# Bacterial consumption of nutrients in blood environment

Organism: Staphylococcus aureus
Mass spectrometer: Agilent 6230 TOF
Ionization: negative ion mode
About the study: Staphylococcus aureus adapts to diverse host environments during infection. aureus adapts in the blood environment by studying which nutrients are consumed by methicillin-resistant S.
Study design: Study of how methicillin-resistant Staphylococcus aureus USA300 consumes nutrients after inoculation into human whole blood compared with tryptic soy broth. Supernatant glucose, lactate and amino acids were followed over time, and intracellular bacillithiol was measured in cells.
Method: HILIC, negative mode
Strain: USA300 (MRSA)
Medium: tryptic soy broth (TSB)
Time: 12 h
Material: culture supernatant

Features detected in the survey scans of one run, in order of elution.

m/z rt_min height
527.078 4.50 1.2e4
413.237 4.50 1.1e4
461.088 4.50 9.7e3
656.316 4.50 8.9e3
486.229 4.50 8.5e3
269.118 4.50 7.4e3
511.061 4.50 6.2e3
739.194 4.50 5.9e3
649.251 4.50 5.9e3
521.088 4.50 5.5e3
733.371 4.50 5.2e3
273.140 4.52 2.1e4
449.060 4.52 2.0e4
618.311 4.52 9.1e3
307.089 4.52 8.6e3
537.211 4.52 5.5e3
477.249 4.53 1.5e4
256.072 4.53 1.1e4
642.299 4.53 1.1e4
448.214 4.53 1.0e4
602.270 4.53 8.2e3
620.306 4.53 6.6e3
564.297 4.53 5.5e3
426.178 4.55 2.4e4
387.124 4.55 2.1e4
287.129 4.55 2.0e4
781.399 4.55 1.6e4
713.217 4.55 1.3e4
443.631 4.55 1.3e4
263.108 4.55 1.3e4
696.351 4.55 1.3e4
290.129 4.55 9.9e3
440.154 4.55 8.2e3
556.287 4.55 7.5e3
571.263 4.55 7.2e3
306.918 4.55 5.7e3
182.031 4.55 5.2e3
910.252 4.57 3.0e4
932.233 4.57 2.2e4
601.250 4.57 1.9e4
348.166 4.57 1.8e4
272.070 4.57 1.0e4
424.165 4.57 6.5e3
691.238 4.58 3.0e4
449.239 4.58 2.1e4
531.231 4.58 1.2e4
954.216 4.58 1.0e4
345.102 4.58 7.8e3
732.386 4.58 7.8e3
598.289 4.58 7.6e3
136.972 4.58 7.4e3
236.090 4.58 7.4e3
735.206 4.58 5.9e3
417.211 4.60 1.8e4
758.249 4.60 1.7e4
413.169 4.60 1.3e4
388.164 4.60 1.2e4
496.286 4.60 8.7e3
494.231 4.60 8.4e3
348.091 4.60 7.7e3
399.208 4.60 7.5e3
798.405 4.60 7.5e3
532.252 4.60 7.3e3
775.217 4.60 7.2e3
503.256 4.60 7.0e3
534.286 4.60 6.8e3
530.274 4.60 5.5e3
753.238 4.62 1.0e4
406.123 4.62 1.0e4
542.311 4.62 7.3e3
636.317 4.62 6.1e3
592.291 4.62 6.0e3
403.128 4.63 2.7e4
304.078 4.63 1.7e4
456.211 4.63 1.3e4
662.259 4.63 1.2e4
459.237 4.63 1.1e4
341.104 4.63 1.0e4
130.086 4.63 8.5e3
468.218 4.63 7.9e3
197.965 4.63 7.6e3
514.266 4.63 6.6e3
286.949 4.63 5.3e3
412.172 4.65 4.2e4
422.200 4.65 1.4e4
303.089 4.65 1.2e4
355.125 4.65 1.1e4
604.306 4.65 8.4e3
188.016 4.65 7.7e3
218.041 4.65 6.3e3
549.249 4.65 5.9e3
650.516 4.65 5.4e3
208.933 4.67 2.0e4
404.201 4.67 1.6e4
303.149 4.67 1.0e4
968.007 4.67 8.7e3
272.121 4.67 8.6e3
482.233 4.67 5.8e3
202.068 4.68 7.4e3
247.112 4.68 7.2e3
550.289 4.68 6.4e3
621.224 4.68 5.2e3
703.158 4.70 4.4e4
354.130 4.70 3.8e4
229.120 4.70 3.8e4
311.099 4.70 3.1e4
186.017 4.70 2.5e4
311.047 4.70 2.5e4
275.122 4.70 2.2e4
725.141 4.70 1.8e4
472.214 4.70 1.7e4
360.174 4.70 1.5e4
464.233 4.70 1.5e4
184.019 4.70 1.1e4
284.094 4.70 1.1e4
299.085 4.70 9.3e3
434.156 4.70 9.1e3
150.041 4.70 7.8e3
258.020 4.70 7.3e3
845.271 4.70 7.1e3
783.098 4.70 6.5e3
558.279 4.70 6.1e3
490.182 4.72 1.3e4
486.252 4.72 1.1e4
399.216 4.72 1.1e4
335.088 4.72 1.0e4
197.962 4.72 6.7e3
247.969 4.72 6.3e3
258.065 4.72 6.3e3
365.106 4.73 2.5e4
365.166 4.73 2.4e4
442.184 4.73 2.1e4
505.209 4.73 1.5e4
1038.001 4.73 5.6e3
389.122 4.75 4.3e4
220.071 4.75 7.3e3
269.109 4.78 1.9e4
285.001 4.78 1.0e4
432.154 4.78 7.8e3
452.213 4.78 6.3e3
451.230 4.80 2.1e4
345.124 4.80 1.9e4
466.140 4.80 1.6e4
808.304 4.80 1.5e4
305.104 4.80 1.1e4
291.115 4.80 8.8e3
694.273 4.80 7.1e3
586.268 4.82 3.8e4
390.180 4.82 3.7e4
403.114 4.82 2.7e4
261.041 4.82 2.7e4
303.008 4.82 1.3e4
625.283 4.82 1.0e4
620.298 4.82 1.0e4
471.200 4.82 8.7e3
491.254 4.83 4.6e4
249.086 4.83 3.6e4
490.256 4.83 2.5e4
607.218 4.83 2.0e4
487.115 4.83 1.8e4
329.029 4.83 1.5e4
752.405 4.83 1.3e4
262.128 4.83 8.8e3
327.123 4.85 3.6e4
272.123 4.85 2.2e4
402.147 4.85 2.1e4
219.077 4.85 1.9e4
606.298 4.85 1.2e4
766.499 4.85 1.0e4
765.343 4.85 7.9e3
493.234 4.87 2.5e4
403.216 4.87 2.5e4
417.207 4.87 2.3e4
501.240 4.87 2.2e4
255.056 4.87 2.1e4
395.165 4.87 1.9e4
232.058 4.87 1.5e4
275.118 4.87 1.2e4
385.239 4.87 1.2e4
638.332 4.87 1.1e4
640.320 4.87 9.8e3
663.365 4.87 8.6e3
517.230 4.87 7.4e3
600.296 4.87 7.0e3
535.237 4.87 6.8e3
363.184 4.88 4.6e4
342.237 4.88 4.3e4
232.119 4.88 4.3e4
465.246 4.88 4.2e4
444.195 4.88 4.2e4
257.068 4.88 4.2e4
239.096 4.88 4.1e4
279.144 4.88 4.1e4
523.238 4.88 4.1e4
451.235 4.88 3.7e4
456.231 4.88 3.3e4
627.401 4.88 3.2e4
391.198 4.88 3.2e4
311.048 4.88 3.2e4
275.071 4.88 2.9e4
430.178 4.88 2.9e4
221.091 4.88 2.8e4
202.115 4.88 2.6e4
386.147 4.88 2.5e4
427.182 4.88 2.5e4
238.095 4.88 2.4e4
560.312 4.88 2.1e4
481.233 4.88 2.0e4
524.339 4.88 2.0e4
483.221 4.88 1.9e4
699.347 4.88 1.6e4
645.365 4.88 1.6e4
544.301 4.88 1.5e4
499.228 4.88 1.5e4
180.972 4.88 1.4e4
452.230 4.88 1.3e4
578.295 4.88 1.3e4
518.297 4.88 1.1e4
290.126 4.88 9.4e3
555.259 4.88 9.3e3
803.434 4.88 8.6e3
672.390 4.88 8.4e3
751.362 4.88 8.2e3
694.445 4.88 8.1e3
315.116 4.90 4.5e4
440.193 4.90 3.2e4
270.096 4.90 2.6e4
399.221 4.90 2.4e4
216.083 4.90 2.3e4
458.196 4.90 2.1e4
539.140 4.90 2.0e4
416.163 4.90 1.7e4
422.193 4.90 1.7e4
316.044 4.90 1.5e4
495.293 4.90 1.2e4
500.267 4.90 8.8e3
756.472 4.90 8.5e3
356.070 4.92 1.8e4
781.517 4.92 1.7e4
476.223 4.92 1.2e4
543.257 4.92 9.9e3
667.365 4.93 1.2e4
484.228 4.93 8.9e3
579.320 4.95 4.5e4
621.195 4.95 3.7e4
407.188 4.95 3.5e4
519.260 4.95 2.8e4
451.120 4.95 2.3e4
718.412 4.95 2.2e4
613.309 4.95 2.2e4
592.303 4.95 2.1e4
685.386 4.95 1.9e4
585.282 4.95 1.9e4
790.460 4.95 1.9e4
504.284 4.95 1.8e4
218.041 4.95 1.8e4
661.375 4.95 1.6e4
606.307 4.95 1.5e4
782.416 4.95 1.3e4
618.312 4.95 1.3e4
597.286 4.95 1.2e4
652.331 4.95 1.1e4
628.310 4.95 1.1e4
537.231 4.95 1.0e4
675.358 4.95 8.8e3
563.270 4.95 8.5e3
692.360 4.95 8.4e3
507.250 4.97 4.1e4
430.232 4.97 4.0e4
443.249 4.97 3.9e4
424.124 4.97 3.3e4
572.288 4.97 3.1e4
574.345 4.97 2.8e4
547.301 4.97 2.7e4
402.156 4.97 2.7e4
488.264 4.97 2.6e4
548.295 4.97 2.1e4
319.112 4.97 1.9e4
469.230 4.97 1.9e4
719.418 4.97 1.8e4
696.426 4.97 1.7e4
588.343 4.97 1.7e4
502.248 4.97 1.6e4
601.256 4.97 1.5e4
624.317 4.97 1.5e4
480.218 4.97 1.5e4
655.367 4.97 1.3e4
683.350 4.97 1.2e4
603.360 4.97 1.2e4
605.315 4.97 1.2e4
621.337 4.97 1.1e4
673.379 4.97 9.7e3
776.453 4.98 3.8e4
735.391 4.98 3.4e4
479.237 4.98 2.7e4
381.175 4.98 2.0e4
461.083 4.98 2.0e4
517.340 4.98 1.8e4
332.137 4.98 1.8e4
610.296 4.98 1.8e4
385.167 4.98 1.7e4
751.380 4.98 1.3e4
703.389 4.98 9.5e3
559.282 4.98 8.3e3
230.011 5.00 4.2e4
370.150 5.00 3.9e4
317.091 5.00 2.3e4
130.086 5.00 2.2e4
538.356 5.00 2.2e4
529.253 5.00 2.0e4
166.062 5.00 1.9e4
655.177 5.00 1.8e4
659.254 5.00 1.8e4
387.121 5.00 1.7e4
303.086 5.00 1.5e4
176.090 5.00 1.4e4
670.163 5.00 1.3e4
703.215 5.00 1.2e4
531.223 5.00 1.2e4
802.266 5.00 1.1e4
436.209 5.00 1.1e4
687.253 5.00 1.1e4
669.394 5.02 4.6e4
514.310 5.02 3.1e4
382.178 5.02 2.7e4
313.093 5.02 2.6e4
416.172 5.02 2.5e4
437.222 5.02 2.3e4
592.126 5.02 1.8e4
306.115 5.02 1.6e4
228.142 5.02 1.5e4
729.275 5.02 1.3e4
308.110 5.03 4.4e4
346.075 5.03 4.2e4
251.028 5.03 4.0e4
487.242 5.03 3.0e4
137.034 5.03 2.9e4
270.143 5.03 2.9e4
173.011 5.03 2.8e4
310.099 5.03 2.8e4
511.237 5.03 2.3e4
430.174 5.03 2.2e4
626.295 5.03 2.0e4
183.040 5.03 1.9e4
342.123 5.03 1.8e4
291.116 5.03 1.7e4
341.130 5.03 1.7e4
348.073 5.03 1.7e4
200.029 5.03 1.7e4
250.103 5.03 1.4e4
628.294 5.03 1.4e4
219.080 5.03 1.3e4
258.021 5.03 1.2e4
468.215 5.03 1.1e4
515.267 5.03 1.1e4
765.345 5.03 1.0e4
667.380 5.03 9.9e3
598.282 5.03 8.5e3
571.269 5.03 8.4e3
355.138 5.05 3.9e4
538.264 5.05 3.7e4
505.233 5.05 3.7e4
440.199 5.05 3.5e4
467.218 5.05 2.9e4
671.395 5.05 2.5e4
202.071 5.05 2.4e4
251.106 5.05 2.2e4
496.308 5.05 1.8e4
174.075 5.05 1.7e4
591.322 5.05 1.7e4
398.155 5.05 1.6e4
184.020 5.05 1.5e4
215.137 5.05 1.4e4
636.322 5.05 1.4e4
612.285 5.05 1.3e4
595.378 5.05 1.2e4
176.055 5.05 1.1e4
608.293 5.05 1.0e4
494.235 5.05 1.0e4
614.388 5.05 1.0e4
503.232 5.05 9.8e3
703.378 5.05 8.0e3
590.326 5.07 4.4e4
331.184 5.07 3.7e4
495.208 5.07 3.5e4
497.219 5.07 3.5e4
331.113 5.07 3.5e4
617.377 5.07 3.3e4
790.296 5.07 3.2e4
558.310 5.07 3.2e4
623.338 5.07 2.2e4
246.026 5.07 2.1e4
506.250 5.07 2.1e4
194.048 5.07 2.0e4
88.040 5.07 1.9e4
280.107 5.07 1.9e4
547.292 5.07 1.8e4
594.275 5.07 1.8e4
550.266 5.07 1.7e4
705.225 5.07 1.5e4
